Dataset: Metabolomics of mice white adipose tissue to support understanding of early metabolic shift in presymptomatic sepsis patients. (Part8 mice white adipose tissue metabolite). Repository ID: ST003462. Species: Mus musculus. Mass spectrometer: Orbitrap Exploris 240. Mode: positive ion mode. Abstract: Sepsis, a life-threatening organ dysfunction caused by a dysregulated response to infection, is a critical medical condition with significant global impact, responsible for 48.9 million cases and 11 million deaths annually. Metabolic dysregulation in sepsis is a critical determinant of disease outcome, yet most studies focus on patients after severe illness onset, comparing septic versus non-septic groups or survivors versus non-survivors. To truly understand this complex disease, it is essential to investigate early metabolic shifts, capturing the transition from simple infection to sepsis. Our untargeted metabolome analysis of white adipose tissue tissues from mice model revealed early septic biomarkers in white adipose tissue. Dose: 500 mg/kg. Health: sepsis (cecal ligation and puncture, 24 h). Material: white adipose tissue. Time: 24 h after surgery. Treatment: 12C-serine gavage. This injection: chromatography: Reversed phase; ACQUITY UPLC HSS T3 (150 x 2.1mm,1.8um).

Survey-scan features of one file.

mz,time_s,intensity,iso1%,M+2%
475.173,865,8.0e4,-,-
206.988,865,7.0e4,-,-
535.335,866,1.1e5,-,-
341.268,866,8.0e4,-,-
285.206,866,7.5e4,-,-
219.138,866,5.6e4,-,-
121.954,866,5.6e4,-,-
355.287,866,5.5e4,-,-
348.311,866,5.4e4,-,-
371.226,866,9.0e4,-,-
326.147,866,7.6e4,-,-
257.248,866,7.4e4,-,-
154.123,866,7.2e4,-,-
653.406,866,7.1e4,-,-
587.868,866,6.8e4,-,-
184.133,866,6.3e4,-,-
158.962,866,6.2e4,-,-
439.379,867,8.8e4,-,-
202.144,867,6.3e4,-,-
172.170,867,6.2e4,-,-
308.280,867,6.0e4,-,-
213.112,867,5.4e4,-,-
117.018,868,8.9e4,-,-
88.022,868,8.1e4,-,-
265.179,868,7.5e4,-,-
700.261,868,6.4e4,-,-
521.773,868,6.3e4,-,-
181.987,868,6.1e4,-,-
573.359,868,5.6e4,-,-
320.920,868,5.0e4,-,-
553.116,868,7.2e4,-,-
233.175,868,6.7e4,-,-
210.110,868,6.2e4,-,-
93.070,869,7.2e4,-,-
158.118,869,6.4e4,-,-
268.227,869,5.4e4,-,-
218.211,869,5.4e4,-,-
356.279,870,1.7e5,-,-
564.359,870,9.4e4,-,-
631.393,870,8.3e4,-,-
185.154,870,7.1e4,-,-
153.127,870,6.8e4,-,-
135.080,870,6.4e4,-,-
591.496,870,6.0e4,-,-
532.710,870,6.9e4,-,-
143.107,870,5.7e4,-,-
332.290,870,5.4e4,-,-
215.126,871,6.7e4,-,-
422.311,871,6.4e4,-,-
848.517,871,5.6e4,-,-
220.935,871,5.3e4,-,-
135.969,872,5.5e4,-,-
89.964,872,7.6e4,-,-
197.117,873,7.4e4,-,-
402.358,873,5.4e4,-,-
129.048,874,6.2e4,-,-
245.051,874,6.2e4,-,-
175.036,874,5.7e4,-,-
326.147,874,5.6e4,-,-
336.311,874,4.9e4,-,-
744.455,874,1.3e5,-,-
73.969,875,5.9e4,-,-
617.384,875,5.6e4,-,-
700.427,875,5.4e4,-,-
158.118,876,6.2e4,-,-
215.164,876,5.2e4,-,-
601.374,876,7.3e4,-,-
165.127,876,4.9e4,-,-
334.308,877,1.1e5,-,-
196.126,877,6.5e4,-,-
355.288,877,6.5e4,-,-
133.959,877,6.4e4,-,-
343.295,877,6.4e4,-,-
148.977,877,5.6e4,-,-
376.819,878,6.0e4,-,-
313.177,878,5.7e4,-,-
511.327,879,6.0e4,-,-
760.463,880,6.6e4,-,-
233.175,880,5.9e4,-,-
207.138,880,5.1e4,-,-
119.086,880,7.1e4,-,-
496.421,880,5.8e4,-,-
336.311,881,5.9e4,-,-
160.982,881,5.3e4,-,-
330.009,881,4.9e4,-,-
314.333,882,6.9e4,-,-
67.054,882,5.9e4,-,-
114.066,882,5.9e4,-,-
253.946,882,5.7e4,-,-
288.290,882,5.5e4,-,-
452.395,882,5.3e4,-,-
326.147,882,7.1e4,-,-
156.102,882,5.4e4,-,-
148.097,883,6.0e4,-,-
380.301,883,5.9e4,-,-
144.102,883,5.4e4,-,-
129.091,883,5.0e4,-,-
556.442,883,6.0e4,-,-
114.055,883,5.7e4,-,-
431.777,884,6.9e4,-,-
